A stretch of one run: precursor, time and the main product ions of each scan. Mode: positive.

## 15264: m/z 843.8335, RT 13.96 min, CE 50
841.6915 999

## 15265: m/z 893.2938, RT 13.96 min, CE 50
811.4670 999
501.2545 808

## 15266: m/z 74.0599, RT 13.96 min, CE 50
46.0650 999
74.0601 75

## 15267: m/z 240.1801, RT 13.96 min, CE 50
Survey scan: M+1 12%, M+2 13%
228.4307 999
88.2219 944
98.9471 871
104.4596 831
58.4738 829
126.8473 772

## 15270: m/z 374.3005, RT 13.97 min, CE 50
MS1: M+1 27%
64.2902 999
355.7308 987
60.1234 954

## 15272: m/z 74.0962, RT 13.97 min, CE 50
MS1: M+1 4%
74.0963 999
46.0650 108

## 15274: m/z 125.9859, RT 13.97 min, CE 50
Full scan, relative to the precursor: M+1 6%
108.0445 999
80.0493 384
73.0110 366

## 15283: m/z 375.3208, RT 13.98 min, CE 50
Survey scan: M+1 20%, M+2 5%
134.8836 999
190.7412 966
59.0252 922
72.5389 874
80.1147 806

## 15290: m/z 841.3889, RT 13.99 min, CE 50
767.4468 999
654.3591 951
553.3141 547
820.4816 498
831.4491 486
576.3392 401
623.3420 391
768.4428 388
755.4107 384
538.2206 369
494.2704 362
412.2207 356
554.3077 278

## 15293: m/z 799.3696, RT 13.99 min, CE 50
551.2944 999

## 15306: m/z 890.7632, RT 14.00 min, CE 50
767.4464 999
654.3608 815
553.3132 437
866.5107 368
467.1924 332
857.4633 314
750.4346 309
888.7653 307
841.4613 297
813.4428 291
806.4272 290
772.4286 289
873.4623 286
820.4744 279
669.2551 270
829.6264 265
703.3760 264
768.4603 264

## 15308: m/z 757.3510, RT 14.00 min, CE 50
716.0923 999
426.1071 866
623.3352 849

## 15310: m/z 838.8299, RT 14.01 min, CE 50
110.0711 999
129.1026 638
345.8435 608
368.7932 587
292.3094 585
477.0077 563

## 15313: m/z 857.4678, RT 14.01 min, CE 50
129.1024 999
110.0712 958
120.0811 417
805.9915 283
175.1945 273

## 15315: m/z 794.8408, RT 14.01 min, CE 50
110.0719 999
528.1085 880
243.0787 718
125.0790 703

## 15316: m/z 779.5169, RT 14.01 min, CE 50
621.2720 999

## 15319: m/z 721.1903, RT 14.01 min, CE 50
110.0711 999
120.0813 747
86.0964 631
84.0808 626
238.8367 271
95.0598 268
77.0063 254

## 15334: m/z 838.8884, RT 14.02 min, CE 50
110.0715 999
120.0809 935
129.1022 858
172.0232 772

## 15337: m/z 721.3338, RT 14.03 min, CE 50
697.7106 999
561.9669 898
468.3883 888
603.1387 884
407.1438 858
633.9613 848
558.7665 823
540.2498 729

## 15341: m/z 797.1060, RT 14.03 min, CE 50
767.4356 999
654.3576 901
467.1826 507
691.3577 470

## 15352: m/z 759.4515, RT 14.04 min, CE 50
961.9432 999
1470.1091 946
1237.8535 839
912.4283 821

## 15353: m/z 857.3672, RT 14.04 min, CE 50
913.5082 999
1626.2059 901
1030.1624 808

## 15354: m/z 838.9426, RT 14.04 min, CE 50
228.4248 999
110.0711 936
499.3171 750
118.3127 639
621.4816 569

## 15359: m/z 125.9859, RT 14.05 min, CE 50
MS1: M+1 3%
108.0441 999
84.9595 735
103.1288 448

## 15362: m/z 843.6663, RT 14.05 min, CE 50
830.3246 999
662.9102 972

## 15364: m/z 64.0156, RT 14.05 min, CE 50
53.2895 999
56.0084 835
52.3176 801
48.3558 799
56.8414 778
50.6191 761
50.6380 746

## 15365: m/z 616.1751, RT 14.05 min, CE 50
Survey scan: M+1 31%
616.1765 999
498.1525 632
557.1632 551
497.1437 342
483.1342 136
134.0655 115
278.1756 113

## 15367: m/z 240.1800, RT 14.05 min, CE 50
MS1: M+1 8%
228.4221 999
121.7556 980
74.3640 855
65.1449 795
230.9947 786
109.6460 785
68.6061 780
198.6795 779
69.6847 744

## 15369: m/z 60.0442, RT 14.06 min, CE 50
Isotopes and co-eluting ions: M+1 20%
60.0443 999
43.0178 339
42.0336 20

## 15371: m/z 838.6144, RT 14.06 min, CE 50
110.0710 999
747.2791 900
120.0812 767
109.3353 747

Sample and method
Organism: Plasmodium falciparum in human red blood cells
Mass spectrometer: Thermo Orbitrap Exploris 240
Strain: PfD7-GFP
Material: red blood cells
Time: 12 h
Health: infected
Treatment: vehicle (DMSO)
This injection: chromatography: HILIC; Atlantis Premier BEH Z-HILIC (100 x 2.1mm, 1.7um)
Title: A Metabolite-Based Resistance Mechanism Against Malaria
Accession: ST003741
